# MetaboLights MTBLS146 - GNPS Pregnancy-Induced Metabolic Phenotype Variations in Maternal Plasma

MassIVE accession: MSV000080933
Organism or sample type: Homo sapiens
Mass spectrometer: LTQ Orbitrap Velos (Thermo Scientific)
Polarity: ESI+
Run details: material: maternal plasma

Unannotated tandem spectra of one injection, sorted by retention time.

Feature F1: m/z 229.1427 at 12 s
83.1004,"52" / 111.0727,"70" / 129.1032,"363" / 141.0892,"41" / 147.0800,"412" / 193.1152,"105" / 211.1137,"999"

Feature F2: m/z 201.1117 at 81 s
101.0942,"40" / 111.0957,"277" / 129.1033,"920" / 147.1218,"60" / 169.0513,"191" / 173.0363,"44" / 183.1147,"999"

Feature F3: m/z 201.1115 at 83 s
101.0969,"45" / 111.1080,"322" / 129.1046,"999" / 147.0941,"74" / 169.0238,"179" / 183.0967,"950"

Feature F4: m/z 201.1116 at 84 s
111.0927,"322" / 129.0616,"999" / 147.0623,"83" / 168.9904,"167" / 183.0886,"979"

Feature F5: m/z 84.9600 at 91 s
56.9051,"746" / 59.1458,"126" / 67.0607,"999" / 73.0811,"60"

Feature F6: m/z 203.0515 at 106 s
81.0167,"247" / 83.0533,"535" / 113.1318,"65" / 143.0415,"999" / 157.0493,"89" / 158.0500,"45" / 173.1188,"100" / 185.0931,"198"

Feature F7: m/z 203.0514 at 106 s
81.0569,"219" / 82.9754,"268" / 112.9942,"73" / 143.0282,"999" / 185.0493,"273"

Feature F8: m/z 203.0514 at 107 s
81.0487,"90" / 82.9706,"67" / 113.0550,"48" / 129.1712,"225" / 143.0733,"999" / 172.0727,"58" / 185.0679,"356"

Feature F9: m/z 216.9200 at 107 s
80.9456,"999" / 90.9804,"243" / 148.9492,"125" / 158.9659,"66"

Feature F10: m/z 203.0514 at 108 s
112.9735,"69" / 143.0405,"999" / 185.1024,"104"

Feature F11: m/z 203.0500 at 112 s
81.0643,"154" / 143.0361,"999" / 146.0974,"200" / 158.1624,"51" / 159.0040,"129" / 175.2265,"52" / 185.1470,"424"

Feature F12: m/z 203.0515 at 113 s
83.0836,"195" / 129.1575,"41" / 143.1233,"999" / 159.1440,"145" / 175.1470,"74" / 185.0861,"581"
